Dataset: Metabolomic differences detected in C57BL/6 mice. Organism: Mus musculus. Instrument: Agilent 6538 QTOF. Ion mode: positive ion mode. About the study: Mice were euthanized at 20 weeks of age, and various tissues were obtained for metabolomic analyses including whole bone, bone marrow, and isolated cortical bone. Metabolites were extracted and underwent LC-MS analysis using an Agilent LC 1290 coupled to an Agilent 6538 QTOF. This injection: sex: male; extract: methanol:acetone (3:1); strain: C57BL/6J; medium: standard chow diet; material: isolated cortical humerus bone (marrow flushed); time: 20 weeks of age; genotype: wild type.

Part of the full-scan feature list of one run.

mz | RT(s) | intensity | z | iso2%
911.368 | 278 | 2.2e3 | - | -
794.963 | 278 | 1.8e3 | - | -
519.966 | 278 | 1.8e3 | 3 | -
761.973 | 279 | 5.4e3 | - | -
769.953 | 279 | 4.9e3 | - | -
115.048 | 279 | 4.3e3 | - | -
301.049 | 279 | 4.2e3 | - | -
923.610 | 279 | 3.8e3 | 1 | -
855.586 | 279 | 2.3e3 | 1 | -
895.581 | 279 | 2.2e3 | - | -
921.593 | 279 | 2.1e3 | - | -
690.385 | 279 | 2.1e3 | - | -
721.383 | 279 | 2.0e3 | - | -
501.707 | 279 | 2.0e3 | - | -
805.480 | 279 | 1.7e3 | - | -
683.394 | 279 | 1.7e3 | - | -
175.118 | 279 | 1.6e3 | - | -
750.002 | 281 | 8.7e3 | 1 | -
757.985 | 281 | 8.4e3 | 2 | -
113.105 | 281 | 4.8e3 | - | -
509.315 | 281 | 4.6e3 | - | -
456.190 | 281 | 4.2e3 | - | -
214.136 | 281 | 3.1e3 | - | -
305.154 | 281 | 3.0e3 | - | -
393.323 | 281 | 2.7e3 | - | -
241.147 | 281 | 2.6e3 | - | -
890.363 | 281 | 2.6e3 | 1 | -
189.072 | 281 | 2.2e3 | - | -
879.585 | 281 | 2.2e3 | 1 | -
962.356 | 281 | 2.1e3 | 1 | -
465.282 | 281 | 1.9e3 | - | -
945.589 | 281 | 1.8e3 | - | -
190.102 | 281 | 1.8e3 | - | -
509.983 | 281 | 1.6e3 | - | -
883.615 | 281 | 1.4e3 | - | -
326.210 | 282 | 8.0e3 | - | -
160.132 | 282 | 5.4e3 | - | -
282.183 | 282 | 4.0e3 | - | -
203.135 | 282 | 2.6e3 | - | -
583.285 | 282 | 2.6e3 | - | -
149.055 | 282 | 2.2e3 | - | -
238.159 | 282 | 2.1e3 | - | -
705.415 | 282 | 2.1e3 | - | -
241.152 | 282 | 1.8e3 | - | -
858.491 | 282 | 1.7e3 | - | -
688.422 | 282 | 1.5e3 | - | -
796.513 | 283 | 8.7e3 | - | -
585.369 | 283 | 8.2e3 | 1 | -
131.046 | 283 | 8.1e3 | - | -
370.235 | 283 | 6.5e3 | - | -
800.542 | 283 | 4.9e3 | - | -
840.537 | 283 | 4.2e3 | 1 | -
699.406 | 283 | 2.9e3 | - | -
597.268 | 283 | 2.8e3 | - | -
299.037 | 283 | 2.5e3 | - | -
860.507 | 283 | 1.9e3 | - | -
168.156 | 283 | 1.6e3 | - | -
736.491 | 285 | 6.4e3 | 1 | -
441.323 | 285 | 5.8e3 | - | -
414.266 | 285 | 5.3e3 | - | -
156.135 | 285 | 5.2e3 | - | -
499.971 | 285 | 5.1e3 | 3 | -
743.975 | 285 | 5.0e3 | 1 | -
356.223 | 285 | 5.0e3 | - | -
126.124 | 285 | 4.2e3 | - | -
217.103 | 285 | 3.9e3 | - | -
239.099 | 285 | 3.2e3 | - | -
145.166 | 285 | 3.1e3 | - | -
129.098 | 285 | 3.1e3 | - | -
458.287 | 285 | 3.1e3 | - | -
781.576 | 285 | 3.0e3 | - | -
283.066 | 285 | 3.0e3 | - | -
268.268 | 285 | 2.9e3 | - | -
820.513 | 285 | 2.7e3 | - | -
736.991 | 285 | 2.7e3 | 2 | -
361.269 | 285 | 2.0e3 | - | -
703.920 | 285 | 1.6e3 | - | -
878.479 | 285 | 1.5e3 | - | -
706.395 | 286 | 8.1e3 | 2 | -
838.522 | 286 | 6.8e3 | 1 | -
698.404 | 286 | 6.6e3 | 2 | -
502.284 | 286 | 6.2e3 | 1 | -
378.200 | 286 | 5.8e3 | - | -
505.297 | 286 | 4.4e3 | - | -
826.471 | 286 | 3.9e3 | 1 | -
695.924 | 286 | 3.7e3 | 2 | -
499.365 | 286 | 2.8e3 | - | -
526.290 | 286 | 2.6e3 | - | -
850.461 | 286 | 2.5e3 | 1 | -
641.287 | 286 | 2.2e3 | - | -
999.469 | 286 | 1.6e3 | - | -
975.475 | 286 | 1.6e3 | - | -
428.277 | 286 | 1.5e3 | - | -
939.463 | 286 | 1.5e3 | - | -
957.479 | 286 | 1.4e3 | - | -
979.494 | 286 | 1.3e3 | - | -
128.140 | 288 | 9.0e3 | - | -
521.331 | 288 | 8.1e3 | - | -
118.120 | 288 | 7.8e3 | - | -
852.478 | 288 | 7.6e3 | 1 | 35
828.482 | 288 | 6.3e3 | 1 | -
214.222 | 288 | 5.0e3 | - | -
201.226 | 288 | 4.7e3 | - | -
307.254 | 288 | 4.3e3 | - | -
523.326 | 288 | 4.2e3 | - | -
834.489 | 288 | 3.8e3 | 1 | -
961.514 | 288 | 3.3e3 | - | -
825.451 | 288 | 3.0e3 | - | -
868.447 | 288 | 2.6e3 | 1 | -
143.149 | 288 | 2.1e3 | - | -
911.432 | 288 | 2.1e3 | 1 | -
955.455 | 288 | 2.1e3 | - | -
822.526 | 288 | 2.0e3 | - | -
910.434 | 288 | 1.9e3 | - | -
186.190 | 288 | 1.9e3 | - | -
959.500 | 288 | 1.9e3 | - | -
983.495 | 288 | 1.9e3 | 1 | -
935.492 | 288 | 1.8e3 | - | -
886.437 | 288 | 1.7e3 | - | -
952.416 | 288 | 1.6e3 | - | -
970.392 | 288 | 1.5e3 | - | -
956.447 | 288 | 1.5e3 | - | -
930.420 | 288 | 1.5e3 | - | -
954.415 | 288 | 1.4e3 | - | -
855.475 | 288 | 1.4e3 | - | -
919.505 | 288 | 1.3e3 | - | -
724.956 | 288 | 1.3e3 | - | -
802.472 | 289 | 8.3e3 | 1 | -
806.497 | 289 | 7.8e3 | 1 | -
780.575 | 289 | 7.6e3 | 1 | -
188.069 | 289 | 7.5e3 | - | -
818.561 | 289 | 4.7e3 | 1 | -
317.153 | 289 | 4.6e3 | - | -
288.209 | 289 | 4.3e3 | - | -
894.459 | 289 | 3.6e3 | 1 | 55
230.155 | 289 | 3.1e3 | - | -
479.241 | 289 | 2.7e3 | 2 | -
240.235 | 289 | 2.7e3 | - | -
870.465 | 289 | 2.6e3 | 1 | 78
470.292 | 289 | 2.5e3 | - | -
933.475 | 289 | 2.3e3 | - | -
921.489 | 289 | 2.1e3 | - | -
897.476 | 289 | 2.0e3 | - | -
866.431 | 289 | 2.0e3 | - | -
335.286 | 289 | 1.7e3 | - | -
481.253 | 289 | 1.5e3 | - | -
926.408 | 289 | 1.2e3 | - | -
146.115 | 289 | 1.2e3 | - | -
929.427 | 289 | 1.2e3 | - | -
808.473 | 290 | 9.0e3 | - | -
529.318 | 290 | 6.3e3 | 3 | -
804.483 | 290 | 5.9e3 | - | -
790.967 | 290 | 5.6e3 | 1 | -
508.303 | 290 | 5.6e3 | - | -
121.086 | 290 | 5.2e3 | - | -
818.551 | 290 | 4.2e3 | 1 | -
483.354 | 290 | 3.8e3 | - | -
107.070 | 290 | 2.4e3 | - | -
161.101 | 290 | 1.9e3 | - | -
245.133 | 290 | 1.8e3 | - | -
888.435 | 290 | 1.4e3 | - | -
928.411 | 290 | 1.2e3 | - | -
282.271 | 290 | 1.2e3 | - | -
784.476 | 292 | 9.4e3 | 1 | -
722.504 | 292 | 8.3e3 | 1 | -
523.995 | 292 | 8.0e3 | 3 | -
780.002 | 292 | 5.0e3 | 1 | -
395.222 | 292 | 4.1e3 | - | -
514.311 | 292 | 3.4e3 | - | -
403.737 | 292 | 3.0e3 | - | -
704.908 | 292 | 2.0e3 | - | -
937.514 | 292 | 1.9e3 | - | -
735.406 | 292 | 1.7e3 | - | -
842.490 | 292 | 1.7e3 | - | -
117.135 | 292 | 1.7e3 | - | -
534.974 | 292 | 1.5e3 | - | -
856.499 | 292 | 1.3e3 | - | -
772.019 | 293 | 9.4e3 | 1 | -
157.105 | 293 | 8.7e3 | - | -
414.698 | 293 | 7.5e3 | - | -
415.208 | 293 | 6.8e3 | - | -
519.974 | 293 | 4.2e3 | 3 | -
756.578 | 293 | 3.6e3 | - | -
786.036 | 293 | 2.9e3 | 1 | -
522.674 | 293 | 2.5e3 | - | -
360.998 | 293 | 2.0e3 | - | -
512.995 | 293 | 1.7e3 | - | -
376.970 | 293 | 1.7e3 | - | -
862.440 | 293 | 1.4e3 | - | -
189.134 | 293 | 1.3e3 | - | -
738.493 | 294 | 9.8e3 | 1 | -
514.651 | 294 | 6.5e3 | 3 | -
757.995 | 294 | 5.5e3 | 2 | -
558.342 | 294 | 3.9e3 | - | -
229.976 | 294 | 3.8e3 | - | -
776.955 | 294 | 3.5e3 | - | -
769.962 | 294 | 3.3e3 | - | -
714.497 | 294 | 3.0e3 | - | -
305.148 | 294 | 2.8e3 | - | -
820.503 | 294 | 2.2e3 | - | -
848.478 | 294 | 1.7e3 | - | -
864.462 | 294 | 1.2e3 | - | -
245.950 | 294 | 1.2e3 | - | -
704.547 | 296 | 1.0e4 | 1 | -
214.003 | 296 | 9.4e3 | - | -
357.209 | 296 | 8.7e3 | 1 | -
758.004 | 296 | 6.3e3 | 2 | -
261.128 | 296 | 5.8e3 | - | -
530.343 | 296 | 5.4e3 | - | -
882.552 | 296 | 1.9e3 | - | -
846.464 | 296 | 1.7e3 | - | -
322.196 | 296 | 1.7e3 | - | -
195.972 | 296 | 1.5e3 | - | -
873.468 | 296 | 1.2e3 | - | -
166.128 | 297 | 9.2e3 | - | -
720.421 | 297 | 5.6e3 | 2 | -
731.563 | 297 | 4.6e3 | - | -
274.196 | 297 | 3.4e3 | - | -
717.940 | 297 | 2.4e3 | - | -
691.500 | 297 | 1.8e3 | - | -
676.520 | 297 | 1.2e3 | - | -
488.290 | 298 | 4.1e3 | 1 | -
144.045 | 298 | 4.0e3 | - | -
271.960 | 298 | 3.6e3 | - | -
176.141 | 298 | 2.1e3 | - | -
817.547 | 298 | 1.9e3 | - | -
256.261 | 298 | 1.2e3 | - | -
205.063 | 300 | 5.5e3 | - | -
813.505 | 300 | 2.8e3 | - | -
287.932 | 300 | 1.9e3 | - | -
869.545 | 300 | 1.3e3 | - | -
544.330 | 301 | 2.9e3 | - | -
812.979 | 301 | 2.6e3 | - | -
431.270 | 301 | 1.8e3 | - | -
131.959 | 301 | 1.5e3 | - | -
538.664 | 303 | 5.4e3 | 3 | -
802.512 | 303 | 3.5e3 | 1 | -
885.537 | 303 | 3.3e3 | 1 | -
798.006 | 303 | 3.2e3 | - | -
254.816 | 303 | 2.3e3 | - | -
537.350 | 303 | 1.9e3 | - | -
112.050 | 303 | 1.9e3 | - | -
365.100 | 303 | 1.2e3 | - | -
137.962 | 304 | 4.6e3 | - | -
443.276 | 304 | 4.2e3 | - | -
808.543 | 304 | 3.8e3 | - | -
861.533 | 304 | 2.1e3 | - | -
213.139 | 304 | 1.9e3 | - | -
111.088 | 304 | 1.7e3 | - | -
269.049 | 304 | 1.5e3 | - | -
794.032 | 305 | 7.4e3 | 1 | -
196.860 | 305 | 2.1e3 | - | -
139.910 | 305 | 1.9e3 | - | -
164.925 | 305 | 1.5e3 | - | -
756.578 | 305 | 1.4e3 | - | -
140.899 | 305 | 1.2e3 | - | -
790.478 | 307 | 9.3e3 | 2 | -
436.209 | 307 | 9.2e3 | 2 | -
849.434 | 307 | 8.5e3 | 1 | 28
828.502 | 307 | 5.0e3 | 1 | -
124.959 | 307 | 4.3e3 | - | -
771.497 | 307 | 3.0e3 | - | -
399.353 | 307 | 2.6e3 | - | -
787.997 | 307 | 2.5e3 | - | -
425.748 | 307 | 2.2e3 | - | -
123.939 | 307 | 2.2e3 | - | -
574.332 | 307 | 1.4e3 | - | -
285.900 | 307 | 1.2e3 | - | -
150.012 | 308 | 8.7e3 | - | -
780.012 | 308 | 6.4e3 | 2 | -
856.535 | 308 | 6.3e3 | - | -
453.164 | 308 | 5.9e3 | - | -
788.505 | 308 | 5.5e3 | - | -
742.932 | 308 | 2.8e3 | - | -
798.969 | 308 | 2.6e3 | - | -
749.525 | 308 | 2.5e3 | - | -
791.985 | 308 | 2.3e3 | - | -
417.237 | 308 | 2.2e3 | - | -
296.289 | 308 | 2.2e3 | - | -
439.761 | 308 | 1.7e3 | - | -
196.128 | 308 | 1.3e3 | - | -
863.553 | 308 | 1.2e3 | - | -
529.326 | 309 | 5.3e3 | 3 | -
165.985 | 309 | 3.1e3 | - | -
845.533 | 309 | 1.7e3 | - | -
884.528 | 309 | 1.5e3 | - | -
272.787 | 309 | 1.5e3 | - | -
907.510 | 309 | 1.2e3 | - | -
268.257 | 311 | 3.1e3 | - | -
393.302 | 311 | 3.0e3 | - | -
151.126 | 311 | 2.1e3 | - | -
821.519 | 311 | 1.5e3 | - | -
618.360 | 311 | 1.3e3 | - | -
139.104 | 312 | 9.9e3 | - | -
194.112 | 312 | 8.8e3 | - | -
371.320 | 312 | 7.1e3 | - | -
176.002 | 312 | 5.9e3 | - | -
809.502 | 312 | 3.1e3 | - | -
770.551 | 312 | 2.8e3 | - | -
874.485 | 312 | 2.0e3 | 1 | -
409.276 | 312 | 1.8e3 | - | -
902.483 | 312 | 1.6e3 | - | -
556.298 | 312 | 1.4e3 | - | -
599.497 | 312 | 1.4e3 | - | -
858.514 | 313 | 9.9e3 | 1 | -
826.501 | 313 | 7.7e3 | 2 | -
830.054 | 313 | 4.0e3 | - | -
857.504 | 313 | 2.6e3 | - | -
882.510 | 313 | 2.5e3 | - | -
817.537 | 313 | 2.2e3 | - | -
749.516 | 313 | 2.1e3 | - | -
214.136 | 313 | 1.8e3 | - | -
437.190 | 313 | 1.7e3 | - | -
575.499 | 313 | 1.2e3 | - | -
864.557 | 313 | 1.2e3 | - | -
553.341 | 315 | 7.2e3 | 3 | -
240.230 | 315 | 5.2e3 | - | -
880.497 | 315 | 5.1e3 | - | -
835.518 | 315 | 4.9e3 | - | -
530.279 | 315 | 4.4e3 | 1 | -
577.512 | 315 | 3.8e3 | - | -
381.243 | 315 | 2.9e3 | - | -
559.000 | 315 | 2.8e3 | 3 | -
554.282 | 315 | 2.7e3 | - | -
551.689 | 315 | 2.5e3 | 3 | -
287.902 | 315 | 2.3e3 | - | -
139.914 | 315 | 2.0e3 | - | -
552.261 | 315 | 1.9e3 | - | -
109.081 | 315 | 1.5e3 | - | -
241.904 | 315 | 1.5e3 | - | -
808.503 | 316 | 6.7e3 | 1 | -
365.273 | 316 | 5.4e3 | - | -
771.507 | 316 | 4.2e3 | - | -
784.506 | 316 | 3.4e3 | 1 | -
832.501 | 316 | 3.0e3 | - | -
254.821 | 316 | 2.7e3 | - | -
824.033 | 316 | 2.6e3 | 2 | -
753.549 | 316 | 2.6e3 | - | -
289.900 | 316 | 1.9e3 | - | -
281.839 | 316 | 1.7e3 | - | -
896.472 | 316 | 1.6e3 | - | -
138.904 | 316 | 1.5e3 | - | -
876.491 | 316 | 1.5e3 | - | -
848.496 | 316 | 1.4e3 | - | -
903.486 | 316 | 1.3e3 | - | -
842.567 | 316 | 1.3e3 | - | -
816.046 | 318 | 5.1e3 | 2 | -
784.496 | 318 | 3.3e3 | 1 | -
817.040 | 318 | 2.2e3 | - | -
806.497 | 318 | 2.1e3 | - | -
806.013 | 318 | 1.5e3 | - | -
844.529 | 318 | 1.4e3 | - | -
543.997 | 319 | 7.2e3 | 3 | -
810.522 | 319 | 7.1e3 | 1 | -
839.550 | 319 | 5.2e3 | - | -
812.989 | 319 | 4.2e3 | - | -
802.029 | 319 | 3.1e3 | 2 | -
799.549 | 319 | 2.4e3 | - | -
154.056 | 319 | 1.7e3 | - | -
578.515 | 319 | 1.7e3 | - | -
811.017 | 319 | 1.4e3 | - | -
814.546 | 320 | 8.0e3 | 1 | -
810.512 | 320 | 7.1e3 | 1 | -
544.330 | 320 | 4.5e3 | 3 | -
132.099 | 320 | 2.4e3 | - | -
549.323 | 320 | 2.3e3 | - | -
113.939 | 320 | 2.2e3 | - | -
439.251 | 320 | 1.9e3 | - | -
749.525 | 320 | 1.7e3 | - | -
760.505 | 320 | 1.6e3 | 1 | -
358.222 | 320 | 1.2e3 | - | -
552.359 | 320 | 1.2e3 | - | -
893.461 | 322 | 5.1e3 | 1 | 25
447.761 | 322 | 4.1e3 | 2 | -
461.778 | 322 | 3.5e3 | - | -
900.559 | 322 | 2.8e3 | 1 | -
299.157 | 322 | 2.7e3 | - | -
854.482 | 322 | 1.6e3 | - | -
800.542 | 322 | 1.3e3 | - | -
458.228 | 323 | 9.2e3 | 2 | -
296.044 | 323 | 8.6e3 | 1 | 34
790.547 | 323 | 7.5e3 | - | -
872.530 | 323 | 3.5e3 | 1 | -
256.818 | 323 | 3.4e3 | - | -
786.514 | 323 | 2.7e3 | - | -
762.521 | 323 | 2.1e3 | 1 | -
272.793 | 323 | 1.4e3 | - | -
892.450 | 323 | 1.4e3 | - | -
850.545 | 323 | 1.3e3 | 1 | -
328.727 | 323 | 1.2e3 | - | -
849.017 | 324 | 3.6e3 | 2 | -
762.511 | 324 | 2.5e3 | 1 | -
318.021 | 324 | 1.6e3 | - | -
256.261 | 324 | 1.6e3 | - | -
270.792 | 324 | 1.3e3 | - | -
840.537 | 326 | 9.8e3 | 2 | -
568.015 | 326 | 6.5e3 | 3 | -
573.340 | 326 | 2.7e3 | 3 | -
852.069 | 326 | 2.3e3 | 2 | -
842.041 | 326 | 1.9e3 | - | -
